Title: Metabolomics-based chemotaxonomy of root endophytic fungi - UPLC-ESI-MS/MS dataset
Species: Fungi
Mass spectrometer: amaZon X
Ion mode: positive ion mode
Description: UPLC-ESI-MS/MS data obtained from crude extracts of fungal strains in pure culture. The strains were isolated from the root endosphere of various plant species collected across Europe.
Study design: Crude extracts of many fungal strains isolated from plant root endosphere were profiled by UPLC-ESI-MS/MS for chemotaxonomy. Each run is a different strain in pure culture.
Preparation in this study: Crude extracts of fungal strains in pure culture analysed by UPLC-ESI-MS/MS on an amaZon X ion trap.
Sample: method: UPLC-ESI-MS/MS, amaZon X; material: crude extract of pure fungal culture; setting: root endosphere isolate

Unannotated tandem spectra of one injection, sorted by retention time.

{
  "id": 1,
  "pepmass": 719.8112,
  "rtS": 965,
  "peak_list": [[281.0195, 100], [503.1472, 33], [538.5533, 50], [577.3525, 55], [577.5412, 46], [599.4329, 60], [640.4283, 45], [649.3030, 33], [671.4597, 32], [672.2785, 84], [672.4445, 33], [673.2458, 62], [674.2639, 37], [682.2097, 38]]
}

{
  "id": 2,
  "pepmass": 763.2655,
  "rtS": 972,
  "peak_list": [[281.0975, 10], [392.1154, 10], [480.1858, 16], [500.1221, 13], [621.3911, 18], [622.4540, 9], [663.4177, 12], [671.6779, 9], [681.2946, 28], [682.4476, 100], [683.3691, 19], [719.5341, 9], [727.9592, 12], [753.6158, 13]]
}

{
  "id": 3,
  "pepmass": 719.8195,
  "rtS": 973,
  "peak_list": [[247.9281, 80], [281.1069, 100], [283.1780, 53], [388.1784, 52], [415.0847, 54], [417.0531, 48], [456.1782, 69], [479.0847, 43], [518.8351, 46], [561.2095, 66], [577.4617, 87], [601.3666, 66], [675.4595, 44], [677.2405, 49]]
}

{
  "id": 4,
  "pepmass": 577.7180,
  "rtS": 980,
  "peak_list": [[202.9904, 10], [284.0442, 15], [338.3655, 10], [437.3031, 8], [447.1536, 20], [456.8968, 7], [459.0442, 14], [460.1780, 10], [557.5192, 9], [558.3864, 17], [559.2129, 61], [560.2935, 23], [560.5897, 14], [575.3448, 100]]
}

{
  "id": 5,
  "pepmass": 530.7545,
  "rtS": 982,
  "peak_list": [[166.0589, 2], [233.9642, 4], [236.0634, 4], [262.0900, 2], [296.2004, 100], [297.2322, 19], [326.8657, 3], [483.1332, 2], [484.1423, 2], [484.3255, 2], [485.1433, 2], [511.2493, 2], [512.3181, 48], [513.3240, 26]]
}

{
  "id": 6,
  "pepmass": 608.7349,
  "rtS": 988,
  "peak_list": [[227.0925, 100], [249.0219, 37], [250.8656, 31], [348.9908, 25], [425.0842, 24], [432.9630, 26], [434.1584, 33], [526.0219, 22], [591.6264, 25], [592.5042, 38], [605.4412, 24], [605.7164, 22], [606.4220, 91], [608.7405, 28]]
}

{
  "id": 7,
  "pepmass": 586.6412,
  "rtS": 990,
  "peak_list": [[371.0761, 1], [418.1296, 2], [419.1295, 1], [474.2047, 81], [475.2146, 33], [530.2831, 100], [530.8665, 1], [531.2592, 24]]
}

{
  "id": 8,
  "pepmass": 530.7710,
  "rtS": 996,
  "peak_list": [[234.0940, 3], [235.1283, 3], [236.0666, 3], [262.0613, 2], [296.1907, 100], [297.1892, 23], [349.0097, 1], [511.3090, 2], [512.3630, 35], [513.3552, 17], [514.2557, 2]]
}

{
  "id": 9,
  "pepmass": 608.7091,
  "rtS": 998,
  "peak_list": [[189.0842, 59], [350.0842, 59], [436.1259, 31], [442.1496, 32], [476.4053, 36], [496.3968, 39], [507.0883, 30], [551.1776, 34], [574.2761, 43], [575.3345, 46], [588.6389, 30], [591.3182, 32], [592.3619, 51], [606.3997, 100]]
}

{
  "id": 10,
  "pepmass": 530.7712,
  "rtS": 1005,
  "peak_list": [[234.0993, 5], [236.0280, 3], [262.0453, 1], [296.2119, 100], [297.2106, 19], [298.2845, 1], [512.3544, 44], [513.3635, 15], [513.5121, 2], [514.3015, 2]]
}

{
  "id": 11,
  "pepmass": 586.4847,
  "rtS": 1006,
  "peak_list": [[290.0345, 22], [296.2193, 16], [371.0628, 81], [444.2522, 25], [474.1435, 100], [517.1804, 16], [519.1780, 15], [530.2289, 56], [530.3707, 13], [566.4838, 18], [567.3279, 33], [568.4635, 95], [569.3522, 23], [584.5218, 19]]
}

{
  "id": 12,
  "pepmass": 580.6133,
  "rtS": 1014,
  "peak_list": [[254.9593, 5], [284.2302, 8], [285.2261, 4], [296.2028, 100], [297.1901, 25], [314.1994, 19], [314.3573, 6], [315.2687, 4], [399.2089, 3], [509.1472, 5], [546.3344, 6], [560.4535, 11], [562.5256, 87], [563.5885, 27]]
}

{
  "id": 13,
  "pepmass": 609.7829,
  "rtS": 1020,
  "peak_list": [[294.9912, 41], [354.8963, 100], [355.6980, 36], [381.1590, 49], [423.1470, 34], [429.0217, 46], [480.2407, 40], [488.1483, 54], [496.0536, 46], [577.0620, 47], [590.1157, 35], [591.3228, 38], [607.1531, 39], [607.4264, 38]]
}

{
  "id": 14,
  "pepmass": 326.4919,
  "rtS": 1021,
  "peak_list": [[184.0529, 4], [186.0754, 100], [187.0645, 19], [251.1159, 7], [266.9905, 12]]
}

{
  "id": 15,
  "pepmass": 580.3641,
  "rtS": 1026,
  "peak_list": [[284.1724, 5], [296.1908, 100], [297.1350, 22], [314.2518, 33], [315.2028, 9], [494.5528, 3], [544.8035, 2], [560.5932, 54], [561.4639, 20], [561.6766, 10], [562.5159, 64], [562.8878, 4], [563.5010, 23], [563.6866, 3]]
}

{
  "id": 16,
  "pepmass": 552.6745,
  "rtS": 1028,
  "peak_list": [[256.2994, 13], [296.1625, 100], [297.2174, 12], [297.2870, 3], [298.1776, 3], [314.1786, 23], [342.2436, 3], [468.1411, 4], [469.8669, 3], [473.1155, 3], [533.4321, 4], [534.4557, 100], [534.6255, 12], [535.4778, 42]]
}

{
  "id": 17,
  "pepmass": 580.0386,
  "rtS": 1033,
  "peak_list": [[265.0927, 2], [282.1080, 4], [284.2194, 5], [296.2388, 100], [297.2144, 21], [298.2209, 3], [314.2296, 31], [315.2775, 6], [537.9946, 1], [544.9611, 2], [560.5066, 74], [561.6144, 29], [562.5326, 59], [563.5806, 15]]
}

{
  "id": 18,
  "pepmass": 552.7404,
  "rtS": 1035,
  "peak_list": [[296.2236, 79], [297.2227, 10], [298.2249, 9], [311.1467, 5], [314.1724, 23], [315.1782, 4], [440.2758, 6], [506.9708, 4], [511.1272, 9], [515.9597, 5], [532.5991, 4], [534.4768, 100], [535.5186, 52], [536.0353, 4]]
}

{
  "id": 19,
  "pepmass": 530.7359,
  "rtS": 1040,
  "peak_list": [[154.8656, 2], [179.9592, 2], [234.0085, 6], [248.0531, 3], [296.2130, 100], [297.2055, 17], [328.0267, 3], [417.2416, 2], [426.0844, 2], [482.6780, 2], [512.3482, 37], [513.3898, 6], [514.1208, 3], [514.3843, 2]]
}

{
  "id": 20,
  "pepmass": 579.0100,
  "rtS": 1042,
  "peak_list": [[247.0400, 2], [265.2355, 3], [282.1674, 6], [284.1240, 3], [296.2168, 100], [297.1636, 14], [314.2046, 28], [315.1482, 4], [395.1781, 2], [492.9905, 2], [560.0968, 5], [560.4952, 81], [561.4952, 34], [562.5681, 31]]
}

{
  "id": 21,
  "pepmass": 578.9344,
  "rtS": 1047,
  "peak_list": [[179.0532, 4], [247.1151, 3], [276.1627, 5], [296.2179, 100], [297.1751, 15], [314.1790, 26], [315.1761, 7], [418.9908, 4], [452.2425, 3], [556.3982, 3], [560.5319, 96], [561.4904, 34], [562.6030, 9], [569.0842, 5]]
}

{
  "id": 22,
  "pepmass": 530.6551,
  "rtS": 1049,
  "peak_list": [[217.1781, 8], [234.0660, 9], [274.1157, 6], [296.2298, 100], [297.2838, 16], [337.2408, 9], [370.9906, 6], [399.0846, 5], [403.1409, 5], [506.8028, 6], [509.0870, 7], [511.2097, 5], [512.3518, 45], [513.3057, 24]]
}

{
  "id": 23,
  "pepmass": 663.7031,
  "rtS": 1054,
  "peak_list": [[353.9905, 9], [448.4009, 5], [495.0800, 21], [495.2703, 7], [496.2256, 26], [523.3409, 44], [549.2489, 9], [550.7344, 7], [551.1565, 62], [551.3240, 17], [552.2120, 34], [607.3099, 100], [608.4012, 17], [643.4766, 9]]
}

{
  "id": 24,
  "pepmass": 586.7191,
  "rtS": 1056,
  "peak_list": [[176.9593, 16], [184.9643, 13], [241.8340, 9], [296.1867, 22], [297.3343, 22], [329.2090, 12], [474.1468, 33], [495.7715, 8], [530.3027, 11], [538.9453, 10], [541.0222, 8], [566.3971, 29], [568.4434, 100], [569.5853, 24]]
}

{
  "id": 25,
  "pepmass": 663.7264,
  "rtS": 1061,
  "peak_list": [[336.0577, 7], [495.1582, 24], [496.0741, 23], [523.0859, 8], [523.3741, 16], [549.1810, 12], [551.2059, 79], [551.7660, 4], [552.2076, 33], [607.2812, 100], [608.3860, 19], [617.7095, 12], [635.8357, 5], [639.2463, 6]]
}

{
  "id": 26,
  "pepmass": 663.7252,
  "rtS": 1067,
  "peak_list": [[495.1346, 39], [496.1418, 16], [505.3660, 5], [523.3600, 20], [543.2720, 4], [549.2090, 5], [551.2483, 100], [552.1752, 36], [589.2408, 6], [607.2729, 63], [607.5343, 7], [607.8387, 5], [608.3199, 18], [643.2929, 4]]
}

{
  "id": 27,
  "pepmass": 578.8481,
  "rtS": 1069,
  "peak_list": [[296.2232, 100], [297.1385, 15], [314.0453, 26], [400.1467, 26], [476.7757, 13], [531.3031, 13], [533.2408, 18], [547.8661, 25], [548.1241, 16], [559.3340, 12], [560.5010, 28], [561.2876, 26], [561.5891, 20], [566.0532, 17]]
}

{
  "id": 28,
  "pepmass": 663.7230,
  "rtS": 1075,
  "peak_list": [[335.9008, 8], [344.2464, 6], [495.2111, 22], [496.1594, 19], [523.3940, 7], [528.8034, 7], [549.1956, 9], [550.1990, 6], [551.1915, 71], [552.1891, 39], [607.2921, 100], [608.2734, 29], [647.3981, 11], [649.1587, 9]]
}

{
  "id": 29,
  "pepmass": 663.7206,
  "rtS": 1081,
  "peak_list": [[335.9997, 12], [348.8342, 8], [434.1303, 6], [495.1323, 50], [496.1394, 13], [549.0507, 8], [551.2051, 100], [552.1083, 25], [552.3079, 6], [604.5530, 6], [607.3165, 100], [608.1859, 26], [608.3943, 27], [648.2134, 8]]
}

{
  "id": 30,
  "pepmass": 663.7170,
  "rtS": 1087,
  "peak_list": [[333.9734, 8], [495.1902, 20], [495.9944, 18], [550.2148, 7], [551.2016, 100], [552.1815, 18], [593.3662, 6], [605.8777, 10], [607.3093, 89], [608.1659, 13], [608.4225, 14], [617.9594, 4], [638.8265, 4], [655.4595, 6]]
}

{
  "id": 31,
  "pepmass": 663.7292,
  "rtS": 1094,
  "peak_list": [[491.9741, 11], [493.3073, 9], [495.1964, 37], [496.0942, 12], [520.4666, 8], [551.1866, 100], [552.2126, 57], [605.3481, 8], [607.0040, 18], [607.2875, 100], [607.5014, 8], [608.1440, 27], [608.3699, 26], [648.4142, 11]]
}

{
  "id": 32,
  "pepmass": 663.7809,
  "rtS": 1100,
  "peak_list": [[494.1530, 8], [495.1136, 18], [496.0904, 17], [546.0852, 6], [549.1157, 8], [551.2155, 100], [552.2327, 24], [570.5306, 6], [607.3942, 63], [608.2568, 31], [625.8388, 10], [644.8659, 7], [647.3001, 13], [659.3658, 6]]
}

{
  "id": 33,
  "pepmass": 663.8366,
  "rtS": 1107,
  "peak_list": [[334.0220, 5], [356.1155, 5], [474.6785, 4], [495.0738, 16], [496.1545, 17], [496.4712, 5], [523.6168, 6], [551.2267, 59], [552.0557, 12], [590.2407, 6], [607.3223, 100], [608.2422, 18], [640.6158, 4], [648.4068, 9]]
}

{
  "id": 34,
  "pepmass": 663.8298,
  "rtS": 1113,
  "peak_list": [[357.2106, 5], [388.7129, 5], [491.6577, 5], [495.1054, 39], [496.1769, 7], [551.2094, 64], [552.2479, 18], [556.4598, 7], [607.3391, 100], [607.7646, 7], [608.2675, 8], [647.4357, 4], [647.9686, 4], [648.2540, 13]]
}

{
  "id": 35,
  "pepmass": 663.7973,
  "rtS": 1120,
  "peak_list": [[334.1051, 5], [491.8990, 7], [495.1905, 26], [496.1354, 19], [524.7727, 8], [550.5845, 4], [551.2329, 73], [552.2182, 33], [607.3458, 100], [608.2983, 28], [615.0481, 5], [626.3032, 5], [629.0220, 4], [648.3297, 10]]
}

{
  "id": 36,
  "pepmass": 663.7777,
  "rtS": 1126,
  "peak_list": [[331.9591, 4], [333.9903, 9], [450.1781, 6], [495.0863, 27], [551.1353, 89], [551.3107, 16], [551.8307, 5], [552.3158, 40], [607.4005, 100], [608.2086, 21], [608.4525, 10], [639.8345, 4], [644.9590, 6], [648.3654, 4]]
}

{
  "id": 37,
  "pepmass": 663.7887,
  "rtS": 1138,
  "peak_list": [[387.0219, 9], [439.0842, 8], [440.0910, 9], [476.7099, 6], [495.1116, 25], [496.0139, 22], [551.2285, 100], [552.2446, 10], [588.9160, 6], [607.3159, 72], [608.3026, 31], [616.5283, 6], [624.8345, 7], [640.5132, 5]]
}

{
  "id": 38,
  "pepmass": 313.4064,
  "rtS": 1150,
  "peak_list": [[110.9889, 14], [123.1169, 100], [137.1405, 16], [165.1397, 75], [167.1370, 2], [187.2403, 24], [257.0490, 59], [287.3408, 18]]
}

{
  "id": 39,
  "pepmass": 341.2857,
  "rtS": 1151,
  "peak_list": [[106.9557, 15], [109.1195, 100], [115.0459, 5], [123.0316, 59], [135.0843, 33], [285.0511, 8]]
}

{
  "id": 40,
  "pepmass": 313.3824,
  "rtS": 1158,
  "peak_list": [[105.0840, 16], [109.0729, 35], [123.1146, 37], [125.1148, 27], [137.0341, 26], [151.1007, 18], [152.1981, 43], [239.1762, 7], [257.1042, 100], [258.0533, 13], [293.9902, 5]]
}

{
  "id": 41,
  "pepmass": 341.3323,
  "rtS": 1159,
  "peak_list": [[101.1122, 4], [109.1273, 100], [116.9228, 7], [122.9283, 26], [123.1287, 6], [137.0470, 7], [152.0519, 12], [186.9591, 23], [191.0219, 30], [266.0842, 81], [267.1063, 2], [268.1158, 25], [285.0844, 44], [307.8958, 14]]
}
